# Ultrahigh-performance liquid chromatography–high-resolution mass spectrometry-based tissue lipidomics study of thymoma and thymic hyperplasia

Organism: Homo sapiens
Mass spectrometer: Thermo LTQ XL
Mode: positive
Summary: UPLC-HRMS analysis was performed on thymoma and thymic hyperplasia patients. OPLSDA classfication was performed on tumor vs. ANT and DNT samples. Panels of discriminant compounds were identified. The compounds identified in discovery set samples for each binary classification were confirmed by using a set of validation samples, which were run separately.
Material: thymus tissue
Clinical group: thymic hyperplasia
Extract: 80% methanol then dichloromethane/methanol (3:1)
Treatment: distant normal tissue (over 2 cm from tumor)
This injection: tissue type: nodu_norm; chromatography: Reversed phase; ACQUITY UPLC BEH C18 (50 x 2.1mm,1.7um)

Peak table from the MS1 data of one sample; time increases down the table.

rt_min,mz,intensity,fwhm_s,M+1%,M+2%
9.03,759.582,3.7e3,13,-,-
9.03,771.572,3.6e3,14,-,-
9.03,849.558,3.3e3,7,-,-
9.03,760.936,3.1e3,11,132,-
9.03,196.945,3.0e3,25,-,-
9.05,760.649,2.5e4,17,46,-
9.05,760.520,2.5e4,15,49,-
9.05,760.502,1.4e4,11,48,-
9.05,706.573,7.2e3,14,-,-
9.05,202.652,6.1e3,15,-,-
9.05,760.235,4.4e3,11,-,-
9.07,760.689,1.1e4,17,-,-
9.07,760.730,9.1e3,7,-,-
9.07,760.445,8.9e3,19,46,-
9.07,609.590,8.6e3,13,41,-
9.07,760.722,8.4e3,13,-,-
9.07,761.435,4.7e3,15,-,-
9.07,760.960,4.3e3,9,-,-
9.07,760.372,4.2e3,5,-,-
9.07,760.421,3.9e3,14,-,-
9.07,202.903,3.3e3,13,-,-
9.08,810.694,5.0e3,13,-,-
9.08,926.565,4.6e3,18,-,-
9.08,744.600,4.1e3,7,-,-
9.10,837.616,6.1e4,15,23,-
9.10,810.639,2.0e4,14,-,-
9.10,832.578,8.6e3,16,59,-
9.10,814.609,6.9e3,16,-,-
9.10,760.765,4.4e3,8,-,-
9.10,663.589,3.7e3,13,-,-
9.12,757.622,6.7e4,15,42,10
9.12,118.086,6.4e4,19,-,-
9.12,810.679,7.4e3,17,-,-
9.12,933.621,3.5e3,11,-,-
9.12,1011.532,3.3e3,6,-,-
9.12,128.070,3.0e3,39,-,-
9.13,783.634,2.0e4,16,44,16
9.13,639.493,7.6e3,17,48,-
9.13,702.541,6.7e3,12,-,-
9.13,184.073,4.1e3,12,-,-
9.13,784.585,3.1e3,15,-,-
9.15,761.627,1.4e4,10,-,-
9.15,734.606,1.0e4,8,-,-
9.15,811.647,7.5e3,11,-,-
9.15,761.525,6.7e3,7,39,-
9.15,761.643,5.0e3,11,-,-
9.15,634.520,4.3e3,9,-,-
9.15,810.711,4.3e3,11,-,-
9.15,810.681,4.0e3,17,-,-
9.15,634.570,3.3e3,8,-,-
9.17,196.866,1.1e4,10,-,-
9.17,760.510,1.1e4,9,-,-
9.17,655.467,4.2e3,15,-,-
9.17,634.561,4.1e3,8,-,-
9.17,186.148,3.7e3,29,-,-
9.17,734.499,3.2e3,6,-,-
9.18,787.631,4.1e3,10,-,-
9.18,246.242,3.2e3,16,-,-
9.20,118.086,6.9e4,6,-,-
9.20,796.618,6.8e3,14,-,-
9.20,710.516,4.5e3,22,-,-
9.20,812.542,4.2e3,21,73,-
9.20,166.086,2.9e3,7,-,-
9.22,932.619,4.4e3,12,-,-
9.22,665.579,4.0e3,17,-,-
9.22,782.602,3.0e3,19,-,-
9.23,809.650,1.4e4,16,-,-
9.25,636.555,2.6e4,11,34,-
9.25,788.626,3.2e3,4,-,-
9.25,356.940,2.9e3,25,-,-
9.27,550.554,2.5e4,11,34,8
9.27,567.552,7.9e3,14,-,-
9.27,196.864,7.5e3,9,-,-
9.27,810.573,7.2e3,6,-,-
9.27,906.602,3.2e3,16,60,-
9.27,133.104,2.9e3,9,-,-
9.28,810.653,6.4e3,10,-,-
9.30,812.633,5.2e3,18,-,-
9.30,746.568,5.0e3,22,45,-
9.30,325.219,3.1e3,15,-,-
9.32,104.106,1.9e4,16,-,-
9.32,131.117,2.9e3,27,-,-
9.34,708.510,4.2e4,54,-,-
9.34,566.549,2.9e4,13,-,-
9.34,600.518,3.8e3,45,-,-
9.36,786.573,1.5e4,9,-,-
9.39,125.985,3.1e3,16,-,-
9.45,813.617,6.8e4,21,-,-
9.45,786.521,1.5e4,7,49,-
9.45,582.591,7.1e3,14,45,-
9.45,537.533,4.5e3,13,50,-
9.45,786.898,3.2e3,8,-,-
9.46,786.565,5.2e4,16,51,15
9.46,787.676,1.0e4,7,-,-
9.46,787.719,5.7e3,18,-,-
9.46,787.515,5.5e3,17,-,-
9.46,198.749,3.8e3,7,-,-
9.48,808.579,3.1e4,14,45,-
9.48,786.472,1.1e4,10,48,-
9.48,787.684,9.9e3,6,-,-
